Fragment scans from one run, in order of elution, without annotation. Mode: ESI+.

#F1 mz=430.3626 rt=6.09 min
	105.0410:100
	148.0520:86
	412.3534:31
	430.3622:22
	149.0566:13
	150.0679:10
	109.0732:9
	413.3512:9
	97.0712:9
	122.0706:7
	106.0458:7
	130.0379:7
	83.0526:6
	428.3421:6
	79.0236:6
	81.0368:5
	137.1082:5
	396.2054:5
	103.0267:4
	107.0579:4
	85.0677:4
	159.0975:4
	411.3539:4
	175.0921:4
	384.3585:4
	380.2066:4
	131.0432:3
	95.0553:3
	119.0594:3
	163.0874:3
	111.0536:3
	69.0366:3
	108.0163:3
	123.0886:3
	111.0866:3
	185.1142:3

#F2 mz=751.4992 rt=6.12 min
	751.4991:100
	495.2897:66
	496.2911:18
	497.2942:3
	311.2474:3
	748.6694:3
	749.6737:2
	243.0662:2
	95.0558:1
	473.3087:1
	237.2056:1
	749.3490:1
	312.2503:1
	748.4717:1
	749.4747:1
	748.5319:1
	185.0211:1
	279.1815:1
	91.0098:1
	512.3149:1
	219.1953:1
	105.0412:1

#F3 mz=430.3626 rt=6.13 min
	148.0518:100
	105.0408:96
	430.3582:31
	412.3527:26
	130.0401:12
	106.0449:8
	413.3517:7
	150.0675:7
	95.0553:5
	123.0905:5
	147.0965:5
	122.0671:4
	428.3414:4
	69.0347:4
	103.0254:4
	81.0385:4
	151.0713:4
	97.0735:4
	384.3572:4
	137.1053:4
	149.0548:4
	111.0879:4
	216.1205:3
	378.3591:3
	175.0900:3
	230.1346:3

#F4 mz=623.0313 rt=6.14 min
	623.0317:100
	540.0040:95
	477.9851:40
	558.0147:32
	393.9635:24
	475.9892:22
	455.9832:21
	413.9711:16
	415.9651:14
	331.9441:14
	541.0082:10
	351.9509:9
	289.9316:7
	457.9789:6
	290.9145:5
	269.9239:5
	291.9267:4
	373.9571:4
	329.9479:4
	478.9848:4
	125.9651:4
	353.9464:4
	333.9384:4
	287.9347:4
	395.9594:4

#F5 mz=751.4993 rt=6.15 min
	751.4989:100
	495.2895:68
	496.2939:19
	497.2958:5
	311.2472:5
	312.2517:2
	243.0681:2
	473.3082:2
	237.2037:2
	748.6728:2
	279.1800:1
	749.5095:1
	185.0225:1
	84.9971:1
	91.0076:1

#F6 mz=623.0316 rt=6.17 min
	623.0315:100
	540.0035:94
	477.9850:37
	558.0148:32
	393.9629:23
	475.9897:22
	455.9818:19
	415.9659:13
	413.9702:13
	331.9437:11
	541.0064:9
	351.9503:9
	289.9301:9
	457.9777:5
	329.9482:5
	269.9231:4
	373.9572:4
	287.9358:4
	478.9829:4
	353.9446:4
	290.9156:4
	333.9404:4
	559.0176:4

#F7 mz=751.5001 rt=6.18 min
	751.4991:100
	495.2897:71
	496.2925:19
	311.2461:4
	497.2937:4
	243.0696:2
	312.2490:1
	237.2068:1
	748.6691:1
	473.3087:1
	749.6642:1
	95.0555:1
	185.0218:1

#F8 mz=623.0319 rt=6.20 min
	623.0315:100
	540.0035:85
	477.9853:33
	558.0150:29
	475.9900:19
	393.9634:19
	455.9818:17
	415.9657:12
	413.9697:12
	331.9437:10
	541.0080:10
	351.9513:7
	289.9311:6
	457.9781:6
	353.9465:4
	269.9232:4
	373.9576:4
	395.9597:4
	329.9479:4
	287.9361:4
	478.9830:4
	291.9247:4

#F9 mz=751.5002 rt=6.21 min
	751.4984:100
	495.2890:65
	496.2918:20
	497.2944:4
	311.2481:3
	312.2530:3
	748.6678:2
	237.2056:2
	243.0711:1
	185.0207:1
	473.3096:1
	749.6595:1
	219.1935:1
	748.4663:1
	135.0915:1
	498.2937:1
	749.5724:1
	748.5963:1
	613.2768:1
	145.0265:1

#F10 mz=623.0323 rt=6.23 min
	623.0314:100
	540.0037:83
	477.9851:32
	558.0150:27
	475.9896:18
	393.9630:17
	455.9831:15
	413.9701:12
	415.9666:11
	331.9441:10
	541.0058:10
	351.9517:6
	289.9308:5
	457.9791:5
	353.9466:4

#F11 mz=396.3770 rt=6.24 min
	378.3645:100
	394.3568:29
	379.3702:23
	396.3773:22
	83.0536:18
	182.1337:15
	97.0718:13
	123.0910:13
	95.0553:12
	109.0731:9
	196.1502:9
	88.0813:9
	69.0360:8
	306.2700:8
	111.0899:7
	116.0789:7
	81.0390:7
	144.0761:7
	137.1069:6
	170.1325:5
	114.0626:4
	308.2816:4
	135.0915:4
	200.1458:4
	156.1138:4
	107.0603:4
	110.0781:4
	131.0613:3
	121.0768:3
	322.3041:3
	121.0387:3
	71.0525:3
	209.0607:3
	350.3691:3
	224.1796:3
	109.0360:3

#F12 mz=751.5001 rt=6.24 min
	751.4988:100
	495.2887:68
	496.2927:19
	311.2477:5
	497.2952:4
	748.6698:2
	312.2483:2
	243.0691:2
	237.2049:1
	473.3058:1
	279.1790:1
	185.0226:1
	613.2789:1
	749.6780:1
	474.3129:1
	313.2318:1
	749.4813:1

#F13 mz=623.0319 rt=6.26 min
	623.0318:100
	540.0035:90
	477.9855:34
	558.0150:26
	393.9631:20
	475.9893:18
	455.9827:17
	413.9704:12
	415.9661:11
	331.9435:10
	541.0067:10
	351.9507:7
	289.9311:6
	457.9788:4
	287.9347:4
	269.9234:4
	478.9847:4
	353.9465:4
	373.9564:4

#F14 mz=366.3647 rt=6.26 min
	284.2821:100
	366.3645:25
	285.2857:18
	88.0444:2
	102.0625:2
	286.2886:2
	199.9466:2
	116.0793:1

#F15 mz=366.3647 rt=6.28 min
	284.2821:100
	366.3646:22
	285.2860:18
	102.0621:3
	88.0446:3
	286.2884:2
	116.0799:1

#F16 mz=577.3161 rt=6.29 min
	577.3156:100
	535.2679:59
	536.2718:26
	507.2725:6
	537.2753:5
	534.2601:3
	447.2127:2
	508.2758:2
	461.2305:2
	549.3165:2
	435.2474:2
	575.2992:2
	506.2286:1
	517.2592:1
	533.2527:1
	550.3246:1
	462.2343:1
	436.2531:1
	434.2410:1
	448.2152:1
	532.2452:1
	575.4285:1

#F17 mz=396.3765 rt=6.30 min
	378.3667:100
	394.3397:33
	123.0919:22
	379.3682:17
	396.3738:15
	134.0695:13
	95.0564:11
	182.1328:11
	83.0548:10
	109.0738:9
	88.0810:9
	69.0360:8
	111.0883:7
	252.2160:7
	156.1172:6
	350.3619:6
	210.1651:6
	71.0514:6
	308.2792:6
	81.0384:5
	97.0734:5
	123.0539:5
	121.0747:4
	159.0928:4
	116.0791:4
	168.1186:4
	137.1079:4
	110.0330:4
	137.0743:4
	169.1233:3

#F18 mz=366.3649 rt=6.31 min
	284.2821:100
	366.3645:23
	285.2859:17
	88.0445:3
	102.0621:2
	286.2892:2

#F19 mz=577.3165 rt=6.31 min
	577.3157:100
	535.2684:60
	536.2710:24
	507.2722:6
	537.2734:4
	549.3199:3
	447.2128:3
	534.2592:2
	435.2499:2
	508.2771:2
	461.2280:2
	517.2576:1
	462.2321:1
	506.2286:1
	550.3203:1
	436.2512:1
	434.2426:1
	575.2982:1
	448.2166:1
	538.2743:1

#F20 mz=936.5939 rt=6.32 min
	655.4324:100
	164.0850:91
	782.5344:73
	528.3289:70
	264.1092:47
	656.4364:42
	500.3337:41
	783.5386:37
	529.3329:24
	501.3366:13
	165.0885:11
	784.5417:10
	657.4402:9
	265.1131:7
	530.3356:5
	502.3384:3
	237.2040:3
	224.1475:2
	121.0383:2
	337.2276:2
	282.1508:2
	156.0792:2
	785.5424:2
	658.4418:1

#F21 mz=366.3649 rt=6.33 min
	284.2822:100
	366.3644:22
	285.2858:18
	88.0448:3
	102.0623:3
	286.2889:2
	116.0795:1

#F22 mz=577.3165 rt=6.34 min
	577.3164:100
	535.2683:64
	536.2715:25
	507.2735:7
	537.2738:4
	534.2580:3
	508.2747:3
	549.3202:3
	435.2490:2
	461.2288:2
	447.2126:2
	506.2286:1
	462.2351:1
	517.2571:1
	550.3236:1
	448.2174:1
	436.2540:1
	575.3015:1
	434.2426:1

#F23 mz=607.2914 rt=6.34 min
	503.2408:100
	607.2906:53
	565.2435:37
	504.2440:35
	521.2524:17
	566.2466:15
	563.3004:10
	522.2563:7
	505.2456:7
	564.3051:4
	492.2124:3
	537.2488:3
	567.2494:3
	477.2582:2
	493.2540:2
	491.2061:2
	579.2963:2
	475.2455:2
	452.2159:2
	523.2602:1
	449.2639:1
	605.3991:1
	493.2210:1
	488.2159:1
	478.2613:1
	535.3035:1

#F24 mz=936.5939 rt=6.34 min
	655.4325:100
	164.0851:96
	528.3297:75
	782.5349:74
	264.1091:53
	656.4361:44
	500.3338:42
	783.5380:38
	529.3328:24
	501.3382:12
	165.0885:11
	784.5416:9
	657.4388:9
	265.1124:7
	530.3345:5
	237.2062:3
	502.3395:3
	121.0381:3
	337.2256:2
	785.5407:2
	156.0797:2
	224.1480:2
	658.4403:1
	292.1038:1
	282.1500:1
	288.1464:1
	266.1146:1

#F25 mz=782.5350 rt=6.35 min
	164.0850:100
	264.1088:46
	528.3293:41
	500.3329:31
	655.4321:29
	782.5308:21
	656.4329:15
	529.3336:14
	165.0890:12
	265.1123:10
	501.3362:9
	237.2065:5
	530.3400:4
	337.2247:3
	657.4333:3
	779.4845:3
	224.1457:3
	699.5369:3
	780.5280:2
	121.0390:2
	701.5451:2
	778.6947:2
	117.0408:2
	149.0736:1
	109.0736:1
	173.1136:1
	658.4401:1
	780.7178:1
	502.3341:1
	219.1931:1
	204.0823:1
	702.5623:1
	319.2171:1
	380.3810:1
	292.1000:1
	780.6472:1

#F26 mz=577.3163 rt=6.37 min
	577.3156:100
	535.2679:63
	536.2715:25
	507.2729:7
	537.2741:4
	534.2608:3
	549.3204:3
	435.2496:3
	461.2292:3
	447.2117:2
	508.2774:2
	550.3239:1
	462.2331:1
	517.2538:1
	506.2285:1
	436.2509:1
	434.2357:1
	538.2759:1
	448.2193:1
	518.2607:1

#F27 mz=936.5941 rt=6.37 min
	655.4324:100
	164.0850:95
	528.3297:75
	782.5345:72
	264.1092:49
	656.4357:44
	783.5375:38
	500.3336:37
	529.3321:25
	165.0885:13
	501.3366:13
	657.4383:10
	784.5395:9
	265.1131:7
	530.3330:6
	237.2061:3
	502.3403:3
	224.1476:3
	337.2285:3
	785.5433:2
	121.0382:2
	156.0793:2
	282.1498:2
	658.4432:1
	255.1924:1
	292.1062:1
	319.2161:1

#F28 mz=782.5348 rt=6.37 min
	164.0850:100
	264.1082:42
	528.3297:38
	782.5330:25
	655.4317:24
	500.3335:24
	656.4372:14
	265.1105:12
	165.0881:11
	501.3346:11
	529.3346:11
	779.5259:4
	237.2057:3
	657.4439:3
	121.0392:3
	149.0612:2
	699.5259:2
	337.2325:2
	224.1448:2
	702.5577:2
	117.0433:2
	780.4773:2
	502.3407:2
	530.3358:2
	779.7111:2
	95.0551:2
	109.0721:2
	701.5450:2
	780.8314:1
	780.5428:1
	780.6590:1
	780.7265:1
	135.0876:1
	266.1143:1
	131.0615:1
	263.1795:1

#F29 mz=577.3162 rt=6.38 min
	577.3157:100
	535.2685:65
	536.2711:27
	507.2727:7
	537.2748:5
	534.2601:3
	447.2130:3
	435.2494:3
	461.2285:3
	549.3218:3
	508.2740:3
	462.2339:1
	517.2572:1
	506.2266:1
	550.3224:1
	448.2206:1
	436.2540:1
	433.1990:1
	434.2420:1

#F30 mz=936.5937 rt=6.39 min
	655.4321:100
	164.0850:93
	528.3296:74
	782.5346:69
	264.1089:53
	656.4359:40
	500.3340:39
	783.5378:34
	529.3328:24
	501.3383:13
	165.0886:10
	657.4380:10
	265.1123:7
	784.5383:7
	530.3345:6
	237.2053:3
	121.0387:3
	337.2281:2
	502.3433:2
	224.1473:2
	156.0795:2
	282.1489:2
	292.1056:1
	658.4420:1
	288.1468:1
	155.0413:1

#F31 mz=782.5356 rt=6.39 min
	164.0849:100
	264.1097:53
	528.3303:47
	655.4321:34
	500.3330:26
	782.5345:23
	529.3353:15
	165.0897:14
	656.4366:12
	265.1125:9
	501.3367:8
	779.5078:6
	701.5439:5
	780.4871:4
	121.0404:4
	337.2279:4
	699.5295:3
	657.4426:3
	702.5583:3
	237.2057:3
	191.1232:3
	530.3349:3
	617.4841:3
	780.4224:3
	523.2854:3
	246.0972:3
	204.0801:3
	779.3577:2
	109.0739:2
	482.3278:2
	700.5465:2
	366.3678:2
	189.0730:2
	388.3449:2
	469.3820:2
	780.3472:2

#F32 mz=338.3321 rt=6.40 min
	256.2490:100
	338.3310:36
	97.0727:33
	149.1084:29
	125.0684:22
	93.0387:17
	86.0283:16
	100.0458:16
	105.0409:15
	128.0803:14
	121.0750:14
	163.1286:14
	321.3064:13
	81.0372:13
	135.0906:12
	156.1154:12
	102.0618:11
	109.0706:10
	303.2917:10
	114.0625:10
	153.1031:10
	336.2583:10
	145.0773:10
	257.2490:10

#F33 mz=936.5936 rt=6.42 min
	164.0851:100
	655.4326:80
	528.3295:68
	782.5359:63
	264.1094:56
	656.4356:44
	500.3343:41
	783.5362:26
	529.3373:22
	165.0883:18
	501.3387:12
	784.5489:9
	265.1143:8
	657.4336:8
	502.3441:6
	530.3367:5
	936.5946:3
	933.6005:3
	337.2309:3
	156.0785:3
	224.1508:3
	934.6631:3
	157.0833:2

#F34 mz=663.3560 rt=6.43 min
	663.3563:100
	577.3157:57
	535.2690:38
	578.3180:23
	575.3005:13
	536.2748:10
	622.3053:8
	621.3009:8
	628.3522:7
	579.3275:7
	661.4890:6
	576.3115:6
	563.7731:6
	584.7867:6
	660.5117:6
	660.5881:5
	517.2570:5
	533.2591:5
	165.1049:4
	661.3165:4
	628.2990:3
	661.5961:3
	608.2792:3
	658.3011:3
	628.8015:3
	123.0897:3
	145.0797:3
	534.2496:3
	543.7622:3
	541.7560:3
	528.2645:3
	520.2538:3
	199.1308:3
	542.7499:3
	585.2983:3
	196.0998:3

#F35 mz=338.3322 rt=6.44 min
	256.2506:100
	97.0726:33
	121.0752:30
	338.3324:28
	100.0460:26
	135.0915:24
	83.0532:23
	111.0518:16
	114.0632:16
	257.2527:15
	95.0569:14
	296.3163:14
	312.3152:12
	97.0354:12
	321.3023:11
	74.0635:10
	109.0724:9
	116.0796:9
	156.1169:9
	158.0582:9
	139.0886:9
	198.1687:9
	123.0546:8
	184.1506:8
	304.2922:8

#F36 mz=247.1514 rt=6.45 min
	124.0606:100
	148.0634:24
	125.0633:12
	165.0909:9
	107.0311:4
	83.0276:3

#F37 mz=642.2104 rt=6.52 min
	355.0603:100
	237.0639:82
	284.9968:44
	299.0500:42
	606.3746:37
	356.0615:37
	359.0206:26
	223.0468:24
	371.0942:19
	238.0633:17
	300.0507:17
	357.0580:16
	225.0265:14
	281.0387:13
	607.3765:12
	429.0816:12
	239.0643:11
	608.3764:11
	285.9983:10
	301.0502:10
	266.9847:10
	640.4517:9
	360.0200:9
	283.2516:7
	532.2935:7
	341.0071:7
	224.0460:7
	303.0078:6
	73.0140:6
	297.0717:6
	372.0927:6
	167.0344:6
	430.0820:6
	373.0735:6
	149.0207:5
	639.4388:5

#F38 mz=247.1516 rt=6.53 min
	124.0608:100
	148.0628:24
	107.0326:10
	165.0923:9
	125.0649:9
	83.0262:7
	186.0923:4

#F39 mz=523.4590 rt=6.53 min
	523.4597:100
	232.1045:11
	200.1122:10
	96.0387:8
	152.1076:7
	255.1724:5
	241.1557:4
	185.0895:3
	105.0401:2
	186.0948:2
	233.1056:2
	242.1546:2
	419.3913:2
	521.4691:2
	243.1667:1
	520.4875:1
	453.3861:1
	149.1089:1
	125.0944:1
	153.1087:1
	521.3297:1
	117.0437:1
	287.1584:1

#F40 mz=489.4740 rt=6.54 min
	489.4741:100
	198.1183:13
	166.1248:13
	207.1680:10
	151.1003:6
	110.0567:4
	208.0602:3
	487.3405:3
	419.3919:3
	152.1034:2
	221.1818:2
	199.1205:2
	167.1287:2
	208.1705:2
	486.2948:2
	222.1940:2
	179.1327:1
	105.0439:1
	230.0441:1
	123.0915:1
	153.1142:1
	486.3969:1
	142.0489:1
	193.1279:1
	349.3104:1

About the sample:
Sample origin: Moorena bouillonii
Mass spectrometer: impact HD
Setting: Guam
Shrimp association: shrimp
Latitude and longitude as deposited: 13.44 N, 144.64 E
Material: cyanobacterial biomass
Extract: dichloromethane-methanol (2:1)
Data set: Moorena bouillonii extracts
